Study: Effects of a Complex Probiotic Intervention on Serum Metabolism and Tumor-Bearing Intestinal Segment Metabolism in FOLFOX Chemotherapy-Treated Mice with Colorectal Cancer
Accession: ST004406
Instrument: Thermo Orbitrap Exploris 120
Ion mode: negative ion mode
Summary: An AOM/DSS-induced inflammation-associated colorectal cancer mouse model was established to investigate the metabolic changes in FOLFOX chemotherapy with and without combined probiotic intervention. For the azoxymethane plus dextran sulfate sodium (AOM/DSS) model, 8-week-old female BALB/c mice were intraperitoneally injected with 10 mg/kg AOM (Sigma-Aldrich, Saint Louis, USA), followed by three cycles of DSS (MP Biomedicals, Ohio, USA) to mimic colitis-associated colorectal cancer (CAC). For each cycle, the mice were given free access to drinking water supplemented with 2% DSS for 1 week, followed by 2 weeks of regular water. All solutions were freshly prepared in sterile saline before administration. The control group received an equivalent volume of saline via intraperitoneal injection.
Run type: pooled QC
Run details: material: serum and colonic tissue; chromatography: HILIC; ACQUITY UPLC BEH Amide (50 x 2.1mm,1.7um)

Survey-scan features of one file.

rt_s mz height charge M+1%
30 983.606 2.5e5 - -
30 474.365 2.2e5 - -
30 920.596 1.6e5 - -
31 189.003 1.1e6 - -
31 155.001 9.7e5 - -
31 217.002 9.6e5 - -
31 172.957 7.5e5 - -
31 258.963 7.2e5 - -
31 207.050 6.9e5 - -
31 156.990 5.7e5 - -
31 789.610 5.2e5 1 47
31 169.849 3.3e5 - -
31 201.025 2.7e5 - -
31 429.284 2.3e5 - -
32 295.154 4.9e5 - -
32 145.036 4.0e5 - -
32 792.573 3.9e5 - -
32 222.764 2.7e5 - -
32 910.491 2.1e5 - -
32 878.632 1.6e6 1 39
32 880.643 1.2e6 - -
32 164.035 1.0e6 - -
32 912.506 9.5e5 1 41
32 874.593 9.1e5 - -
32 147.066 3.4e5 - -
32 889.511 2.7e5 - -
32 127.040 2.2e5 - -
32 182.012 1.8e5 - -
33 869.566 1.7e6 - -
33 99.290 1.4e6 - -
33 882.614 1.2e6 1 62
33 98.955 1.2e6 - -
33 255.087 1.2e6 2 26
33 147.029 1.0e6 - -
33 211.071 9.4e5 - -
33 180.033 9.1e5 - -
33 906.613 8.6e5 - -
33 106.041 7.9e5 - -
33 109.040 7.3e5 - -
33 196.010 5.2e5 - -
33 832.617 4.8e5 - -
33 959.650 3.1e5 - -
33 497.165 3.0e5 - -
33 97.040 2.9e5 - -
33 924.626 2.5e5 - -
33 95.025 2.3e5 - -
33 241.143 1.9e5 - -
34 826.595 1.6e6 1 55
34 96.623 1.5e6 - -
34 800.555 1.2e6 1 52
34 96.288 1.0e6 - -
34 327.107 7.6e5 - -
34 96.399 6.3e5 - -
34 236.104 5.4e5 - -
34 537.414 5.3e5 - -
34 293.087 4.6e5 - -
34 80.965 4.6e5 - -
34 431.190 4.4e5 - -
34 788.559 4.4e5 - -
34 365.180 4.1e5 - -
34 85.836 3.4e5 - -
34 89.175 2.6e5 - -
34 82.946 1.6e6 - -
34 862.556 1.5e6 1 63
34 928.588 1.4e6 1 50
34 241.071 1.4e6 - -
34 577.481 1.4e6 1 33
34 353.232 1.3e6 - -
34 86.060 1.3e6 - -
34 736.525 1.2e6 1 57
34 83.394 1.1e6 - -
34 808.619 1.1e6 1 42
34 249.076 1.1e6 2 21
34 154.947 1.0e6 - -
34 924.557 9.5e5 - -
34 83.057 7.6e5 - -
34 810.506 7.5e5 - -
34 926.568 6.9e5 1 52
34 86.172 6.2e5 - -
34 194.048 6.0e5 - -
34 336.147 5.7e5 - -
34 954.605 5.1e5 - -
34 529.330 5.1e5 - -
34 579.497 5.0e5 - -
34 523.252 4.9e5 - -
34 83.505 4.6e5 - -
34 86.508 3.2e5 - -
34 555.345 2.9e5 - -
34 641.088 2.2e5 - -
35 786.505 1.5e6 1 59
35 575.466 1.1e6 1 38
35 93.733 1.0e6 - -
35 365.195 8.3e5 - -
35 900.553 8.3e5 - -
35 80.279 8.3e5 - -
35 732.494 8.0e5 - -
35 535.399 7.6e5 - -
35 849.588 7.2e5 - -
35 86.284 6.1e5 - -
35 262.144 6.1e5 - -
